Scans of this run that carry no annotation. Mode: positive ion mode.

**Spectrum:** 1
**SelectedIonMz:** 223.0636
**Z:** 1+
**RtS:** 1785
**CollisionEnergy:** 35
# Peak m/z, Height
207.057, 100
209.061, 10
205.081, 3

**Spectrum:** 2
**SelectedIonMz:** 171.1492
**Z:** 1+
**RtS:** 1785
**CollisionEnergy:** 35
# Peak m/z, Height
89.107, 100
143.134, 12
130.085, 5

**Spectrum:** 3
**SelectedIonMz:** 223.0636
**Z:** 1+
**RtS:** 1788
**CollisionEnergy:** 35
# Peak m/z, Height
207.085, 100
209.019, 9

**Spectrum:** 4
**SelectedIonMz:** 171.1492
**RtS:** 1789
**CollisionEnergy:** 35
# Peak m/z, Height
153.097, 100
143.122, 69
130.043, 40
111.152, 14
127.947, 10
141.049, 7
135.181, 6
156.084, 5
162.050, 5
154.168, 4
85.072, 3
159.135, 3
120.856, 3
99.125, 2

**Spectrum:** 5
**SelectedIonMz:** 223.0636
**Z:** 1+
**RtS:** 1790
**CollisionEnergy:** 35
# Peak m/z, Height
207.035, 100
209.015, 9

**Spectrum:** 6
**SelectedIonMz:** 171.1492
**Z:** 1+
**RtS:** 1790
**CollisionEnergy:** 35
# Peak m/z, Height
89.101, 100
153.160, 6
143.043, 5
130.105, 5

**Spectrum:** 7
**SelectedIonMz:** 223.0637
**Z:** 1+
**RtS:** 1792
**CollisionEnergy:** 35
# Peak m/z, Height
207.054, 100
209.037, 9

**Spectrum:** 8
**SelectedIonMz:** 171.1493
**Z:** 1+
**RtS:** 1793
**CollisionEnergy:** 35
# Peak m/z, Height
89.091, 100
153.160, 8
130.062, 7
143.145, 4

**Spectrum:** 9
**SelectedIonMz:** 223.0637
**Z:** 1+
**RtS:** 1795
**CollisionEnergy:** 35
# Peak m/z, Height
207.104, 100
209.032, 10

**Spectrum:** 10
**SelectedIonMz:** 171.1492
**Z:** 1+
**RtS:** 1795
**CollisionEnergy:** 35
# Peak m/z, Height
153.192, 100
130.061, 45
101.112, 24
129.076, 21
150.148, 14
135.106, 14
127.101, 14
57.064, 13
83.050, 12
125.165, 6
113.067, 6
156.164, 5
158.801, 4
126.035, 3
121.046, 2

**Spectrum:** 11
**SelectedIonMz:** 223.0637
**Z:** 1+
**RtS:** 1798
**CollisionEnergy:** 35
# Peak m/z, Height
207.098, 100
209.117, 10

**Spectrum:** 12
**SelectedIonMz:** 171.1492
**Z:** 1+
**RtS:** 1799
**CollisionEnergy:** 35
# Peak m/z, Height
153.107, 100
130.085, 75
111.120, 13
156.142, 11
125.969, 8
115.081, 8
154.032, 8
83.074, 6
124.957, 5
127.097, 5
161.952, 4
131.958, 3
99.125, 2
109.994, 2

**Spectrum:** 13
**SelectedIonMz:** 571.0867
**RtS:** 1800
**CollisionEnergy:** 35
# Peak m/z, Height
419.067, 100
393.084, 24
421.089, 24
420.077, 17
395.234, 5
435.106, 5
394.154, 5
529.121, 3
437.112, 3
445.080, 3
543.199, 2
531.118, 2

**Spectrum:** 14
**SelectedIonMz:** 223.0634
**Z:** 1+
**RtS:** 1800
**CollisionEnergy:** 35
# Peak m/z, Height
207.080, 100
209.082, 10
205.091, 2

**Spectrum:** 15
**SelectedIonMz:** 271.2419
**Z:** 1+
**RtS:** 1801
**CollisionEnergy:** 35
# Peak m/z, Height
229.223, 100
253.135, 40
201.253, 31
147.153, 19
187.163, 16
243.200, 15
133.143, 14
177.156, 12
189.179, 11
173.108, 10
123.165, 8
131.056, 5
227.232, 4
235.169, 2

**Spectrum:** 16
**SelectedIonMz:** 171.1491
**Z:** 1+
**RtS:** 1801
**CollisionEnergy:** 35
# Peak m/z, Height
143.190, 100
153.069, 75
130.059, 41
135.121, 9
141.096, 8
159.028, 6
150.161, 4
92.040, 3
77.108, 3
154.198, 2
115.135, 2

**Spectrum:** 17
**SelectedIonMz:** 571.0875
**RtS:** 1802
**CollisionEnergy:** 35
# Peak m/z, Height
419.088, 100
393.112, 28
421.104, 22
420.096, 20
435.058, 6
395.113, 6
394.146, 4
529.050, 4
437.191, 3
287.106, 3
543.110, 3

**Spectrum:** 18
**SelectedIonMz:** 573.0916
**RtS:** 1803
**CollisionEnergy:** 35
# Peak m/z, Height
419.006, 100
421.159, 99
420.150, 69
395.173, 27
393.098, 27
422.108, 19
394.136, 14
437.120, 13
554.023, 10
435.048, 6
447.109, 5
531.142, 5
396.253, 5
555.166, 5
287.104, 4
436.165, 4
545.144, 4
271.325, 3
530.304, 3
529.093, 3
438.139, 3
288.283, 2
446.252, 2
463.139, 2
289.091, 2

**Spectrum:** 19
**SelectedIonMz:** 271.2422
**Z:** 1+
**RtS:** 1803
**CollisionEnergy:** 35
# Peak m/z, Height
215.150, 100
229.229, 80
253.095, 43
175.147, 40
161.212, 30
201.225, 26
121.125, 18
187.204, 17
119.133, 14
163.144, 14
189.154, 14
149.174, 13
243.285, 12
177.183, 10
107.104, 10
173.120, 8
123.163, 7
131.143, 4
191.165, 3
239.205, 3
227.181, 2

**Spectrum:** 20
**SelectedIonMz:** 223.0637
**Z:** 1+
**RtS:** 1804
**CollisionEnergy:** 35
# Peak m/z, Height
207.043, 100
209.096, 9

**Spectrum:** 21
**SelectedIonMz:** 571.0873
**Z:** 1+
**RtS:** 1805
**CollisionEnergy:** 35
# Peak m/z, Height
419.061, 100
393.094, 25
421.073, 24
420.106, 19
395.153, 6
394.172, 6
435.122, 5
529.054, 3
437.150, 3
287.212, 2

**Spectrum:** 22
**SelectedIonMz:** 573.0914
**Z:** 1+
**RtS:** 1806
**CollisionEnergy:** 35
# Peak m/z, Height
421.119, 100
419.047, 80
420.108, 53
395.136, 26
393.071, 26
422.114, 15
394.129, 14
447.236, 8
437.135, 8
531.162, 6
545.225, 4
435.290, 4
555.088, 4
553.989, 4
396.072, 3
287.070, 3
436.287, 3
530.233, 2
446.505, 2
529.150, 2

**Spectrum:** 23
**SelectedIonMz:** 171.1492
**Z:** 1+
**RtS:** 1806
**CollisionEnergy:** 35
# Peak m/z, Height
89.107, 100
143.093, 17
72.096, 16
153.193, 8
130.058, 4

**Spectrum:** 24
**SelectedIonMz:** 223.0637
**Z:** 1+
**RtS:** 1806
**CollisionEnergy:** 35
# Peak m/z, Height
207.027, 100
209.169, 9

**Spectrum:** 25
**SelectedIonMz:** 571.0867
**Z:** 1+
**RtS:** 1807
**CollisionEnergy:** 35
# Peak m/z, Height
419.083, 100
393.138, 26
421.061, 25
420.083, 21
395.121, 6
394.212, 5
529.140, 5
435.111, 5
437.195, 3
543.124, 2
445.152, 2
287.161, 2
553.171, 2

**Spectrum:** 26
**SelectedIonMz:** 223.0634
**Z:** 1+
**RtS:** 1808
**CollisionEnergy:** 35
# Peak m/z, Height
207.045, 100
209.034, 10

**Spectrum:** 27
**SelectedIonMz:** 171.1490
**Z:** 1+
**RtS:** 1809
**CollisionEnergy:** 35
# Peak m/z, Height
143.141, 100
153.161, 65
130.040, 43
128.999, 18
135.108, 14
125.130, 9
156.199, 7
100.082, 7
114.139, 6
147.993, 5
150.172, 4
113.091, 4
109.099, 3
99.088, 3

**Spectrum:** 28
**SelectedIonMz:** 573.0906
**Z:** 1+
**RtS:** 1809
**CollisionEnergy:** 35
# Peak m/z, Height
421.109, 100
419.070, 62
420.058, 36
395.076, 28
393.132, 21
447.071, 12
422.211, 11
394.096, 10
437.196, 9
531.159, 7
555.093, 5
435.219, 4
396.134, 3
289.116, 3
288.174, 2
436.501, 2
545.135, 2
554.112, 2

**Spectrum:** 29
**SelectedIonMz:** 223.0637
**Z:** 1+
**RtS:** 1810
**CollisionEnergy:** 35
# Peak m/z, Height
207.068, 100
208.995, 10

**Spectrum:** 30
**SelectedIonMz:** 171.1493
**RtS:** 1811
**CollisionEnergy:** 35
# Peak m/z, Height
89.115, 100
72.098, 16
153.112, 9
130.127, 5

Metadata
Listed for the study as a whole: Physcomitrium patens, blank sample
Mass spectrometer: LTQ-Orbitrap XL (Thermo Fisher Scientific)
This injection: strain: Gransden; organism: Physcomitrium patens; tissue: gametophore; treatment: 18O treatment
Title: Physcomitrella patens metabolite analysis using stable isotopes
